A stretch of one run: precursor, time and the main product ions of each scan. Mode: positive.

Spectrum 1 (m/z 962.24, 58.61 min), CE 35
616.3810/594
633.5095/153
710.8507/153
810.1185/203
842.6656/1000
847.0811/404
864.5940/186
866.3875/484
901.8439/171
922.6244/804

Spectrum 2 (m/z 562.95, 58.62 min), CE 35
255.1506/261
314.2483/475
406.0569/178
414.4391/182
415.4557/337
505.3229/1000

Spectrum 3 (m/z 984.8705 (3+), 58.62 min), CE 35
1926.1980/116
1935.4133/167
1937.6354/1000
1942.8861/197
1945.9005/673
1969.5751/164
1973.1864/384
1990.3810/260
1993.6595/204
1998.2020/290

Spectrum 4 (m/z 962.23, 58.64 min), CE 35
548.0057/115
567.5092/75
742.5353/138
787.4423/98
825.7994/159
867.3011/250
894.5244/120
922.6028/1000
923.9828/127
944.3372/84

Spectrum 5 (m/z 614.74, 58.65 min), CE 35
342.2592/540
429.0457/220
497.3722/303
500.7728/343
542.7554/196
555.5038/243
577.9540/756
579.0198/317
596.5979/1000
597.3544/439

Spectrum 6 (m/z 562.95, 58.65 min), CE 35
371.7894/376
386.4465/414
387.2581/394
467.4088/667
472.2919/342
489.6599/263
509.2235/696
527.2788/479
544.3273/308
545.1379/1000

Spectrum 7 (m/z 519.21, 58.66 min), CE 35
333.1178/584
339.1046/632
403.2344/719
431.1505/396
445.4247/698
470.1625/495
473.2050/407
483.1407/399
494.1989/808
500.7300/1000

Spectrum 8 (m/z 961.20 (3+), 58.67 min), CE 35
1917.9352/244
1949.0515/1000
1951.0959/234
1953.5143/917
1964.6871/479
1979.2826/141
1987.5367/163
1989.0847/469
1994.3539/173
1999.8441/135

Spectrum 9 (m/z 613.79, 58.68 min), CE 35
437.3479/383
445.5558/385
451.5670/489
577.1168/818
596.4977/1000

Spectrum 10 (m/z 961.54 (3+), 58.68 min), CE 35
922.2158/307
1879.9794/750
1891.9188/520
1923.8114/684
1941.5753/1000
1963.1334/315
1973.7205/709
1986.6237/488
1987.3458/331
1993.8605/889

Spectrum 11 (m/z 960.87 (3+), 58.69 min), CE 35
1935.2960/1000
1936.4934/167
1938.4100/204
1960.3531/206
1967.2048/132
1970.3059/80
1976.6185/112
1981.2264/144
1994.7947/191
1995.5577/331

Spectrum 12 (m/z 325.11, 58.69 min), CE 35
268.1634/1000
269.2138/354
289.0093/61
307.2149/76

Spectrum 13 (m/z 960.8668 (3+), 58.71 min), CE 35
921.9562/398
1871.0314/573
1892.9641/615
1901.0585/382
1959.8297/385
1966.8365/346
1973.4811/794
1987.8583/1000
1990.0377/811
1997.0242/615

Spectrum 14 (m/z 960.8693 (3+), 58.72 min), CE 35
921.7929/153
1837.8353/153
1900.1335/178
1967.6174/567
1976.8284/626
1984.9963/511
1989.0956/1000
1990.1295/692
1995.0486/213
1998.9784/418

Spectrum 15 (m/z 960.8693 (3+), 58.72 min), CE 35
894.7784/463
922.5461/1000
1326.8038/371
1787.8185/558
1947.2478/421
1973.5286/803
1979.2972/590
1983.4474/399
1992.1178/688
1996.7426/568

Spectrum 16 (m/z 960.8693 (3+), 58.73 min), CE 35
1904.8629/210
1917.5948/204
1927.4418/1000
1933.3014/514
1939.6273/281
1969.4752/342
1978.3656/800
1983.6702/438
1987.3837/717
1993.7107/242

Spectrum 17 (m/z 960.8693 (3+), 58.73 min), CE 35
1894.6219/528
1899.2909/119
1919.6741/135
1927.4261/402
1942.5699/144
1961.6246/557
1978.2277/1000
1984.5984/302
1990.2155/169
1997.1075/806

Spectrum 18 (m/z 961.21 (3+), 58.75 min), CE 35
1874.3636/799
1957.7601/178
1958.4025/651
1961.9919/449
1965.5520/423
1972.8019/1000
1978.0691/480
1991.4303/188
1997.6432/173
1999.2821/455

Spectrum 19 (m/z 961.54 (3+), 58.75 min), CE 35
921.8961/173
1851.6921/332
1891.5743/355
1902.3855/247
1938.4778/289
1950.7947/312
1964.4835/1000
1968.6881/230
1987.5944/424
1995.5813/182

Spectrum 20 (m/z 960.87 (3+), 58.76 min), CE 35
1908.0135/1000
1929.7419/295
1945.2488/945
1950.8927/275
1954.4548/592
1978.1477/677
1980.2410/359
1981.0958/391
1991.5897/462
1994.5662/908

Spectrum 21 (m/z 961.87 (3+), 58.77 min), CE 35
866.0530/90
922.1195/157
1326.3872/117
1887.0089/297
1911.6820/183
1918.6454/176
1944.5126/359
1964.8658/162
1995.4143/1000
1996.7307/213

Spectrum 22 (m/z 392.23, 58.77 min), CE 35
148.9714/641
150.0363/302
166.9249/388
193.1177/301
260.8677/384
280.0361/922
343.0050/870
356.9770/751
374.2623/1000
375.2220/425

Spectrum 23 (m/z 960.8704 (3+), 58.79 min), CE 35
865.6577/436
884.4384/241
894.2393/290
922.2453/318
1070.6036/269
1917.0599/1000
1939.2855/292
1948.8162/226
1977.5277/232
1995.6747/272

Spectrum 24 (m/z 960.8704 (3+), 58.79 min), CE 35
1886.8684/372
1920.7361/233
1942.2722/370
1951.2916/371
1955.7406/953
1961.2791/1000
1971.3068/652
1984.5695/336
1988.8033/507
1991.0237/778

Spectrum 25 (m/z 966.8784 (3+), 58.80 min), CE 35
1046.0120/163
1912.3671/300
1914.3409/717
1932.1600/299
1936.1068/483
1948.1635/397
1961.0964/880
1969.0792/316
1975.9496/302
1990.2579/1000

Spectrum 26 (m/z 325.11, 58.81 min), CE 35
268.1918/1000
269.2530/271
288.9609/41
307.1511/73

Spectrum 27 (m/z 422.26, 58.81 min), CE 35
241.1721/271
322.2952/277
360.1438/230
373.3501/1000
387.0243/774
391.2130/266
392.4625/234
403.3456/574
404.3500/645
405.4933/311

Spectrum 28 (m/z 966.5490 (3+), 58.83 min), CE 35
948.1773/486
1894.7860/526
1919.6571/515
1923.9783/734
1953.2882/833
1957.3187/976
1979.7865/656
1985.4192/1000
1997.6874/566
1998.3099/613

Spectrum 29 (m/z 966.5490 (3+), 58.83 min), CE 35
1730.2693/173
1854.5442/269
1868.1967/223
1900.1586/261
1915.6549/924
1944.8632/543
1953.9537/356
1979.0457/670
1983.7384/1000
1992.4745/478

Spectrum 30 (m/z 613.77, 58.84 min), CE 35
235.8900/300
302.0363/432
344.2311/457
356.0808/342
476.8954/664
517.0980/457
553.5426/335
573.1214/646
595.3493/1000
597.5970/524

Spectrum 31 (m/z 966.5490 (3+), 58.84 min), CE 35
1852.6033/345
1939.4183/497
1957.8219/335
1975.4808/339
1979.5287/1000
1984.0901/358
1985.8488/538
1989.6218/196
1990.7771/488
1994.8531/777

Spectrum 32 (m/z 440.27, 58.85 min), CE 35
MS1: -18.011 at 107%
227.1893/195
353.3024/481
380.4159/208
386.8320/174
391.4333/174
404.7152/609
416.7976/202
419.4962/256
422.1717/1000
423.2079/603

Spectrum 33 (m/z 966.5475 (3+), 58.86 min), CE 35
1759.1907/389
1927.5963/320
1973.6171/419
1976.0792/389
1982.4034/710
1987.5509/496
1988.3475/694
1991.9847/481
1998.0725/654
1999.8435/1000

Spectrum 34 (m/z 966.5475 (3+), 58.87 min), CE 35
1911.7531/824
1935.5416/137
1951.1156/176
1953.1541/1000
1960.7722/171
1963.4441/509
1966.3280/159
1978.2894/318
1996.5002/596
1997.7698/459

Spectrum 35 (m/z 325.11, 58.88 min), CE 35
268.1310/1000
269.2558/349
289.0013/58
307.2490/112

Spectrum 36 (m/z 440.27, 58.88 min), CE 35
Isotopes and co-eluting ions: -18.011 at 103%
352.4207/250
365.3503/165
377.3785/166
380.0849/292
387.2379/364
391.4795/178
393.8911/232
422.4018/1000
423.2184/729
430.7369/209

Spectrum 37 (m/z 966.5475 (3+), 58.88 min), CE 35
1869.2844/242
1888.2667/162
1929.3420/1000
1932.6224/128
1957.0609/134
1963.1471/98
1981.2225/236
1982.0946/301
1987.2609/94
1995.5941/111

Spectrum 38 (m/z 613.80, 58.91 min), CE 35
282.2927/243
339.3242/267
485.5502/218
491.4831/397
509.4122/266
521.4332/258
547.4275/209
576.3431/191
577.2892/292
595.4693/1000

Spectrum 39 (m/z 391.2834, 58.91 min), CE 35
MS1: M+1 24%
148.9475/764
150.1006/611
167.1585/536
279.8324/953
328.8383/517
343.2592/1000
356.8799/652
361.1175/447
374.0279/825
375.0386/414

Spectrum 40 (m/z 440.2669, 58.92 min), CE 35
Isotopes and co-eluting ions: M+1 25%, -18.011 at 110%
234.2149/101
237.0248/121
294.1376/119
326.2903/137
353.1938/169
387.1289/203
403.8990/122
405.1748/190
412.9253/150
422.4011/1000

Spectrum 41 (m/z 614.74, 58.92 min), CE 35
239.7772/461
408.9524/162
425.2138/252
436.0408/810
515.0555/265
532.2930/460
545.8797/188
567.8986/228
586.5201/1000
604.7586/748

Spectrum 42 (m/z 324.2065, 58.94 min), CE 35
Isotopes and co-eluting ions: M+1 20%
268.1361/1000

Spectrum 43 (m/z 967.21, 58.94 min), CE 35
907.6913/1000
925.8234/795

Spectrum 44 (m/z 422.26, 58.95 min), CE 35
271.0977/310
275.0498/444
307.2208/200
333.3617/380
337.2566/513
355.0414/211
372.7064/197
386.9469/457
391.1630/265
404.4569/1000

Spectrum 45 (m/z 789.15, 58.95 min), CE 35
231.0762/496
282.7328/703
424.1951/438
431.3803/397
609.0991/534
632.4127/1000
701.5495/381
745.5530/404
750.9417/398
770.8776/414

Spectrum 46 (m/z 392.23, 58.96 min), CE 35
148.9642/691
149.9422/558
167.2099/338
260.1541/600
280.0687/1000
301.9284/316
343.2684/500
357.1709/507
374.1497/561
383.3565/360

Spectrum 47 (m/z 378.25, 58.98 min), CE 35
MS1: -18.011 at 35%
165.2146/99
255.0023/155
311.1447/143
329.2696/245
332.2148/97
335.3102/169
342.7814/403
360.2396/624
361.1423/1000
363.2711/288

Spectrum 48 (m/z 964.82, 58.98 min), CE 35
639.5958/59
756.6994/107
860.1595/107
875.5502/97
917.7497/74
934.8704/605
941.9654/1000
946.7881/323

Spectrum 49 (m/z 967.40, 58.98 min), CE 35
339.3343/435
838.4986/634
870.0621/1000
930.9739/530
949.4487/392

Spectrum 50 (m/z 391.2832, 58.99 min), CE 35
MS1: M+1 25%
148.9367/1000
204.9464/238
221.2013/217
260.9051/364
279.2663/752
325.2046/332
332.0924/212
343.4164/215
356.9707/440
374.2349/765

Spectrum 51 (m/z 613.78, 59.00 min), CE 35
222.1040/311
342.4160/792
356.2503/362
434.4098/300
483.0851/317
493.1243/595
567.9984/394
595.4141/1000
596.1865/470
604.6464/670

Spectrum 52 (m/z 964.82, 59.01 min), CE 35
698.3490/215
704.8039/274
712.3200/812
783.4668/212
870.4098/201
882.5438/392
911.2981/552
916.8441/158
933.9938/1000
937.8105/633

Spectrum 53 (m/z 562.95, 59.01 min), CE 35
200.0068/247
361.7783/316
372.2385/325
427.1276/244
431.3854/392
433.4543/269
434.9151/458
527.3242/1000
544.3736/974
545.1398/456

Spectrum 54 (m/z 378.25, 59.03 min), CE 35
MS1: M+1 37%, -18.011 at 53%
148.8083/184
151.1482/199
179.0970/311
289.1755/302
310.7870/169
329.2111/769
332.9124/170
342.9121/845
359.7794/1000
369.2244/209

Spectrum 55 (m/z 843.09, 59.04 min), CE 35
415.3547/99
479.3422/68
501.5186/87
711.1126/1000
725.0145/187
726.9922/566
824.6252/322

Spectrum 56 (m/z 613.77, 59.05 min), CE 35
367.2753/591
383.0198/763
396.6816/562
411.4677/495
437.1775/469
552.4512/833
567.6831/481
591.6998/1000
594.1354/906
596.4584/313

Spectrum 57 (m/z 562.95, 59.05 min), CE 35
281.2432/438
347.2839/348
365.1669/396
433.6594/559
455.4747/924
483.1678/1000
517.0584/301
544.1191/997
545.1207/947
552.8284/415

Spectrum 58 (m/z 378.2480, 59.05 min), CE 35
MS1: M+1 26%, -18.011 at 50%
169.0036/620
183.1540/251
303.0793/272
309.3429/266
315.3365/314
324.9944/333
329.1072/971
342.9571/1000
360.0735/743
361.3086/474

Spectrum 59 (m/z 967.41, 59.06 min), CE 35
569.4922/249
647.2744/100
835.1595/1000
847.4900/935
863.1135/347
874.5938/761
918.3870/122
949.6186/451

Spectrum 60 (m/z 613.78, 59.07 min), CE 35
281.1824/509
341.0887/91
370.3437/158
416.1644/120
476.2950/191
505.2930/191
575.1168/512
578.0543/578
595.4698/1000
597.5576/470

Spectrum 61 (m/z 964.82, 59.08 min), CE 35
634.1583/163
637.1334/143
761.0596/62
865.7133/57
899.9231/175
926.3953/140
935.0605/1000
935.9571/209
942.5684/364
948.8095/62

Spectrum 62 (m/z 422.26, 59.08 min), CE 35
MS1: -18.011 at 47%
201.0985/150
245.1135/191
297.2437/176
355.1112/520
373.1166/156
374.2391/131
380.8756/294
386.8456/1000
390.9279/240
404.1953/430

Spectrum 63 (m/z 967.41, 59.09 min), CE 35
320.4291/145
884.7242/244
912.6245/504
952.8814/1000

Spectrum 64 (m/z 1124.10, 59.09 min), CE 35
943.6145/1000
1042.5659/391

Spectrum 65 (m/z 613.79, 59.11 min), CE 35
225.9543/417
384.9335/173
443.8981/228
534.1164/234
560.7183/265
564.5699/312
571.5366/330
577.3621/225
578.1036/705
595.3740/1000

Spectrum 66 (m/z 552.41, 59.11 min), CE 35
273.2271/255
312.1741/253
357.3477/304
449.7530/239
502.0159/542
507.3267/238
517.1315/1000
533.6873/233

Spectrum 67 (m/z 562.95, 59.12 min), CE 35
489.1508/950
497.9476/458
513.5031/680
526.7111/407
530.6551/380
534.2222/440
541.4016/438
544.1894/1000
545.5268/444
551.6407/337

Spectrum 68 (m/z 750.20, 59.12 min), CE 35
370.2129/367
394.1806/477
457.1589/620
502.1180/315
660.3851/595
686.8544/1000
690.9437/301
723.5425/356
732.1750/276
741.7028/906

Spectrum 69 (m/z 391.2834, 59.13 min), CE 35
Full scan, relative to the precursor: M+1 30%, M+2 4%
149.0556/519
168.0734/202
264.1223/226
279.8107/530
291.3127/169
342.7096/258
356.8210/720
360.8946/233
374.0678/1000
374.7701/302

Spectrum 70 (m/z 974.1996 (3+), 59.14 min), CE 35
935.2319/232
1805.4197/523
1845.7784/224
1868.7689/292
1921.7970/488
1935.7069/272
1940.5569/1000
1959.7185/657
1993.6589/227
1995.5607/347

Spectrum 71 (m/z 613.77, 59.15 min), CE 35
276.8304/193
433.0301/700
451.4872/318
455.7339/301
533.4831/334
539.5346/533
555.4548/558
578.0201/801
596.4017/1000
602.5452/722

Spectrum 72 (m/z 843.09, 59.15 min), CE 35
501.0986/301
602.2277/282
674.5782/178
762.5178/202
771.3616/1000
789.0588/199
817.4667/319
819.4908/446
825.1693/587
829.4989/139

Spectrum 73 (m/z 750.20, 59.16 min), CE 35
740.9978/1000
744.1344/604

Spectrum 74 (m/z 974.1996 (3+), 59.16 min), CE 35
935.6141/353
1090.4653/173
1346.0632/101
1901.4799/204
1959.2638/192
1964.7665/498
1980.8627/100
1986.6595/261
1992.8064/1000
1993.7604/839

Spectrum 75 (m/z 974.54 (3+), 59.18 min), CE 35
1923.5001/843
1928.9247/556
1934.3796/1000
1942.8180/501
1948.9938/510
1967.1082/758
1968.8356/360
1971.1061/538
1973.0900/444
1993.5466/492

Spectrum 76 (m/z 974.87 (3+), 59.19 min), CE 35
935.4837/739
1012.1423/273
1346.0636/375
1862.8981/414
1963.9645/591
1965.7028/376
1983.8654/493
1994.5743/1000
1996.3082/307
1998.9327/292

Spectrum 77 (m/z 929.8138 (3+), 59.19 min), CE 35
1874.9818/104
1899.9167/78
1906.0463/80
1919.3879/129
1929.6716/131
1950.9764/174
1951.8961/81
1978.2283/1000
1989.4999/99
1993.2347/108

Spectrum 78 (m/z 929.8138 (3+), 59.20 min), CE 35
1027.1306/172
1881.4192/155
1890.9132/172
1943.4994/525
1955.8466/743
1966.1985/170
1983.1097/606
1987.1046/728
1997.6019/295
1999.5891/1000

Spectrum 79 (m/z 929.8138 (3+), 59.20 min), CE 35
991.7888/235
1026.9297/141
1900.6746/146
1930.6844/173
1946.1951/195
1958.6110/257
1978.8571/201
1979.7220/1000
1982.1243/132
1993.9926/299

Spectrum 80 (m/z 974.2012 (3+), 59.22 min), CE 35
935.0421/144
1090.1729/124
1345.7242/115
1902.8176/516
1920.1119/133
1928.7101/202
1947.8717/127
1955.2198/118
1981.5471/1000
1985.9045/242

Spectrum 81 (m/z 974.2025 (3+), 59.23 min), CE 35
885.6600/412
897.7347/433
935.4158/845
1090.1982/626
1240.8938/942
1345.8225/1000
1346.4500/361
1889.0549/430
1923.8402/432
1993.8123/577

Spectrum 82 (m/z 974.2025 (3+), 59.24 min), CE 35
898.0459/209
935.5452/770
1012.2791/180
1090.3647/174
1241.1692/167
1241.8491/153
1346.2859/383
1461.7321/193
1959.8000/1000
1988.9323/700

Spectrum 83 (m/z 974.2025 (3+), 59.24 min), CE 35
1876.8684/682
1912.7112/678
1932.8162/496
1941.3259/790
1956.0453/517
1971.3180/758
1973.2374/509
1975.5834/630
1976.5726/562
1998.7151/1000

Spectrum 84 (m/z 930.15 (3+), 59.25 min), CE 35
1923.7206/199
1937.2839/201
1939.2952/183
1958.4357/146
1970.3033/400
1971.1428/189
1975.7484/1000
1987.4353/309
1990.3464/179
1993.2252/504

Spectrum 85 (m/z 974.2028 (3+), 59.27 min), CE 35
1345.7501/317
1920.7382/605
1946.4080/421
1959.2411/350
1973.4686/996
1982.7645/309
1985.8895/487
1994.6874/741
1998.1599/314
1998.9611/1000

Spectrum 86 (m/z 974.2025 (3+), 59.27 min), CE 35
935.0765/130
1882.0455/201
1908.8171/106
1933.2679/172
1946.6031/521
1951.3827/106
1980.6677/1000
1981.8801/104
1983.8629/428
1999.0297/290

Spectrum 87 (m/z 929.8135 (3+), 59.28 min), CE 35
991.5302/160
1856.6115/262
1898.5735/229
1915.0750/172
1927.6185/312
1937.2362/286
1964.3756/648
1969.6129/422
1973.2943/1000
1989.6628/197

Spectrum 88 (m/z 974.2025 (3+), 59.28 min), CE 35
898.5476/184
914.2500/228
935.5386/1000
1090.5259/280
1241.4448/304
1346.1289/289
1346.9539/258
1884.5808/382
1943.4149/366
1997.5978/187

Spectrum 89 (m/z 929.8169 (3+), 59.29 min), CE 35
735.5739/452
874.7194/469
991.6375/1000
1026.9470/603
1928.5902/481
1951.1879/462
1966.6858/576
1970.7449/604
1986.1627/392
1988.1682/371

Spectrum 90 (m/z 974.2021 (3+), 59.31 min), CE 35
935.1718/275
1956.5880/252
1963.8217/307
1977.8119/944
1980.5790/272
1982.4652/288
1988.2838/521
1990.2587/506
1991.0759/1000
1997.4945/420

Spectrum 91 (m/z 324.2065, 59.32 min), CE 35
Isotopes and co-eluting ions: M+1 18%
212.0590/45
268.1292/1000

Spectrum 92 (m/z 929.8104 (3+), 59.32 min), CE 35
874.9601/130
991.2652/150
992.1830/149
1027.0447/117
1897.2806/247
1906.8693/434
1960.4202/636
1975.4254/1000
1983.1726/167
1985.5984/208

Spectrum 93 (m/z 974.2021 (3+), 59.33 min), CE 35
935.9442/124
1958.4156/337
1962.3065/117
1972.6425/415
1976.0961/873
1980.1107/1000
1984.2882/257
1992.9823/125
1995.1886/126
1999.2135/161

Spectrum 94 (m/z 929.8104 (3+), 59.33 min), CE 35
1821.9742/1000
1856.4534/617
1877.3029/841
1902.8451/736
1927.5968/847
1946.8383/631
1951.8802/936
1970.7805/516
1996.9285/918
1999.4825/533

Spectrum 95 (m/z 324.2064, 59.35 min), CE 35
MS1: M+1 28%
268.1602/1000

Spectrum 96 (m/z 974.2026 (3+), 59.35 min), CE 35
885.9631/311
898.5917/362
935.9400/1000
1091.0917/455
1346.5433/868
1892.2794/316
1952.6482/492
1986.4406/792
1989.1761/369
1990.8180/523

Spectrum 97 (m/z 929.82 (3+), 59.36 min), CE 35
1893.5236/58
1933.8881/74
1944.3615/446
1967.9030/74
1971.4319/201
1978.8282/1000
1993.3528/56
1996.3671/106
1997.2113/81
1999.2057/58

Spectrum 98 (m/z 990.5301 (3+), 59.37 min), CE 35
1844.0795/234
1885.4918/336
1929.6036/1000
1944.8387/405
1964.7936/365
1982.9410/827
1984.7064/771
1985.8425/331
1989.7938/268
1997.6129/262

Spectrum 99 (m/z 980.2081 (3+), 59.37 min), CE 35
1883.4144/264
1908.1696/271
1960.6545/760
1962.3967/504
1982.2141/299
1989.5120/275
1990.6115/549
1994.0461/269
1994.9440/294
1997.1848/1000

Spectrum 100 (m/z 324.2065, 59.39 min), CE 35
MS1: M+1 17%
268.2462/1000

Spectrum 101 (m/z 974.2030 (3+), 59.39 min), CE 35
886.3328/330
935.8788/1000
1090.9495/288
1241.5056/425
1346.7593/591
1917.6820/316
1962.6630/872
1972.7009/254
1992.0818/227
1998.3002/650

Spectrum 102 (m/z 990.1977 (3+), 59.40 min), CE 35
1957.9645/230
1961.3314/139
1964.8773/354
1965.7694/246
1971.5110/248
1972.6711/1000
1975.6067/392
1977.5844/220
1978.4003/825
1981.2399/319

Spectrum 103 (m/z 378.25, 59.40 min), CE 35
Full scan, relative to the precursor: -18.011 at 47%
127.0345/113
137.0928/224
197.0692/127
257.2114/122
289.0737/406
297.0264/105
304.8559/296
329.2057/387
360.1988/835
361.1312/1000

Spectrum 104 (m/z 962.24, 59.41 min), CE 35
521.4314/766
645.3289/153
700.8975/166
712.6663/277
800.3299/622
827.1268/362
880.7781/635
943.3547/165
944.5206/1000
947.9033/456

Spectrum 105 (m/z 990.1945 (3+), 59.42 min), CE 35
950.9647/290
1910.6412/180
1914.8444/326
1928.4110/1000
1945.4231/219
1946.9547/699
1978.7494/211
1984.6949/321
1986.7069/276
1991.1394/748

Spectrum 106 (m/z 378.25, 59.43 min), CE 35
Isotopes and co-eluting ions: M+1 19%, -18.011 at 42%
137.0165/169
149.1358/130
152.8508/103
245.9811/78
274.9622/116
289.0318/138
329.6577/92
342.9745/360
360.1013/1000
361.0835/423

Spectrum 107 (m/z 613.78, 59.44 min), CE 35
391.2502/317
425.2246/697
454.8391/260
541.6238/391
555.2097/583
566.9767/642
593.8108/267
595.3411/1000
596.2372/662
597.3777/260

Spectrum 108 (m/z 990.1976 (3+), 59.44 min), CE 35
1922.5330/143
1926.7225/143
1974.4547/189
1975.4447/242
1976.2240/190
1976.9711/113
1977.6901/141
1979.6281/1000
1988.6804/147
1989.6876/115

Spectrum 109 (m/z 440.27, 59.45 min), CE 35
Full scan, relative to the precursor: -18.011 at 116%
161.0730/514
349.8965/581
351.3416/379
365.9525/428
374.2609/769
386.2593/346
387.1963/418
394.3034/457
404.9812/1000
421.3014/901

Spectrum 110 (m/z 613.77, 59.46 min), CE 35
196.0676/729
281.2250/641
282.3325/901
311.0721/851
433.0576/612
441.3940/365
499.7798/626
561.4601/495
569.9581/1000
595.1157/570

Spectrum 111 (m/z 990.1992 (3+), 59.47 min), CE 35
951.2781/155
1926.4978/152
1937.6710/136
1939.4291/110
1949.7577/86
1955.2821/1000
1973.1589/411
1988.7957/108
1994.2609/123
1999.2841/294

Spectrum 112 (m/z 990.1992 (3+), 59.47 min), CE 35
1370.1019/108
1916.0404/113
1957.8246/210
1963.1179/268
1969.4584/170
1984.2117/638
1991.8700/1000
1992.6188/345
1993.8645/202
1999.8292/211

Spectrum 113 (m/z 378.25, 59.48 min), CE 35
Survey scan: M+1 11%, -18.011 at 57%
168.8798/113
227.1324/156
272.9684/141
288.0489/200
288.9470/156
329.2549/658
342.8429/635
350.6978/161
360.3905/843
361.1137/1000

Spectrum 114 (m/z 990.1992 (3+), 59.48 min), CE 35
1775.4568/360
1918.6049/215
1952.8180/229
1963.2457/746
1965.4235/265
1966.0673/1000
1970.7625/272
1979.5593/261
1982.9620/213
1988.1735/567

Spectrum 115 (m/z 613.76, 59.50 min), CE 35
357.2975/697
397.1541/932
455.1746/628
497.5002/752
507.0598/870
522.8873/1000
539.6500/960
552.8043/579
567.7573/404
596.5266/945

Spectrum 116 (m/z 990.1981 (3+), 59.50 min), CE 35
951.5645/281
1369.8248/247
1965.4104/162
1966.6853/653
1975.0690/187
1982.0587/370
1982.6975/273
1986.1976/451
1989.7865/185
1994.0172/1000

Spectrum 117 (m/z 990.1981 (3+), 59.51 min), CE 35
1830.1798/73
1858.2599/258
1934.8978/49
1935.9001/242
1959.5471/43
1964.7161/98
1983.5824/74
1985.2865/96
1986.3759/1000

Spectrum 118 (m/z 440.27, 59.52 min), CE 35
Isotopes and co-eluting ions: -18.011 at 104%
277.2171/357
351.2317/408
353.3896/479
387.1457/365
404.2032/452
404.8073/812
409.4741/335
421.3362/400
422.1315/1000
423.1072/359

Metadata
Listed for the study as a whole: food metagenome, blank sample
Acquired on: LTQ-FT (Thermo Fisher Scientific)
Run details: organism: food metagenome; food: Lactic acid bacteria beverages
Data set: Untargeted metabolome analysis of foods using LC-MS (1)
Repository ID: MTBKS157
